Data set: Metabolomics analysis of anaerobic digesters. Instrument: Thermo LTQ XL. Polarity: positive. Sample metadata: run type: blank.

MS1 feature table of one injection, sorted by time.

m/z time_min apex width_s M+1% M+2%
399.999 20.12 8.2e3 14 - -
164.087 20.12 8.0e3 9 - -
149.081 20.12 6.1e3 7 - -
109.076 20.12 5.7e3 9 - -
146.094 20.14 2.8e4 22 - -
150.094 20.15 1.8e4 36 - -
164.127 20.15 9.2e3 13 - -
286.254 20.15 6.5e3 9 - -
306.264 20.17 9.1e3 34 - -
358.368 20.17 7.6e3 22 - -
164.130 20.17 6.8e3 6 - -
455.347 20.17 6.6e3 5 - -
164.130 20.17 6.1e3 5 - -
268.097 20.18 3.4e4 6 - -
164.114 20.21 6.3e4 12 - -
288.119 20.21 1.8e4 11 - -
81.044 20.21 8.4e3 5 - -
289.113 20.23 1.0e4 31 - -
164.133 20.23 8.8e3 6 - -
274.273 20.23 5.9e3 13 - -
81.988 20.24 2.7e4 18 - -
164.118 20.24 2.5e4 13 - -
325.069 20.24 1.4e4 10 - -
155.154 20.24 6.6e3 11 - -
141.005 20.24 6.5e3 6 - -
286.121 20.26 2.8e4 26 - -
286.107 20.26 2.5e4 11 - -
414.321 20.26 1.2e4 50 - -
99.091 20.26 7.6e3 7 - -
414.953 20.27 7.6e3 9 - -
287.117 20.30 2.0e5 167 - -
164.140 20.30 1.8e4 10 - -
193.142 20.30 9.1e3 6 - -
158.153 20.32 1.1e4 15 - -
139.991 20.32 8.1e3 15 - -
82.970 20.32 6.0e3 12 - -
184.045 20.33 8.5e3 6 - -
206.991 20.33 6.3e3 6 - -
286.254 20.35 5.3e3 11 - -
146.094 20.38 1.9e4 13 - -
60.057 20.38 1.2e4 15 - -
77.004 20.38 7.8e3 35 - -
114.892 20.38 6.2e3 15 - -
180.105 20.39 8.8e3 8 - -
455.348 20.39 8.2e3 11 - -
419.276 20.39 5.9e3 5 - -
164.099 20.41 2.1e4 10 - -
302.305 20.41 9.9e3 23 - -
155.154 20.41 9.7e3 6 - -
130.058 20.41 8.1e3 30 - -
306.263 20.41 8.0e3 13 - -
268.098 20.42 2.8e4 13 - -
330.336 20.42 6.0e3 9 - -
181.028 20.44 2.0e5 122 - -
326.067 20.45 2.1e4 59 - -
305.087 20.45 1.6e4 20 - -
458.347 20.45 1.1e4 66 - -
224.128 20.45 9.5e3 8 - -
168.122 20.45 7.5e3 22 - -
269.101 20.47 8.9e3 5 - -
222.151 20.47 6.2e3 8 - -
114.091 20.48 2.2e4 32 - -
81.044 20.50 9.0e3 28 - -
200.996 20.50 7.6e3 7 - -
193.143 20.51 9.5e3 19 - -
158.984 20.51 8.8e3 14 - -
523.302 20.51 7.4e3 8 - -
74.096 20.53 1.7e5 77 - -
140.001 20.54 2.0e5 22 - -
302.305 20.54 1.2e4 10 - -
571.219 20.54 9.6e3 13 - -
146.099 20.55 1.6e4 23 - -
98.975 20.55 1.2e4 17 - -
194.674 20.55 9.0e3 21 - -
435.250 20.55 7.9e3 19 - -
402.045 20.55 7.3e3 10 - -
77.004 20.55 5.7e3 5 - -
146.095 20.57 9.2e3 9 - -
164.106 20.58 1.1e5 15 - -
206.992 20.58 9.2e3 11 - -
222.152 20.58 7.7e3 18 - -
286.107 20.60 2.4e4 10 - -
83.060 20.60 1.0e4 9 - -
270.094 20.60 8.8e3 7 - -
241.528 20.60 8.6e3 13 - -
502.374 20.60 8.6e3 6 - -
406.202 20.60 6.5e3 6 - -
325.073 20.61 2.9e4 51 - -
286.129 20.61 1.1e4 11 - -
358.367 20.61 1.1e4 32 - -
267.172 20.63 8.2e3 24 - -
80.993 20.63 6.5e3 10 - -
158.153 20.64 8.7e3 15 - -
98.975 20.64 8.2e3 18 - -
285.974 20.64 7.8e3 23 - -
256.973 20.64 7.6e3 4 - -
164.599 20.64 5.9e3 12 - -
178.125 20.66 3.6e4 93 - -
326.068 20.66 2.3e4 11 - -
166.112 20.66 1.7e4 18 - -
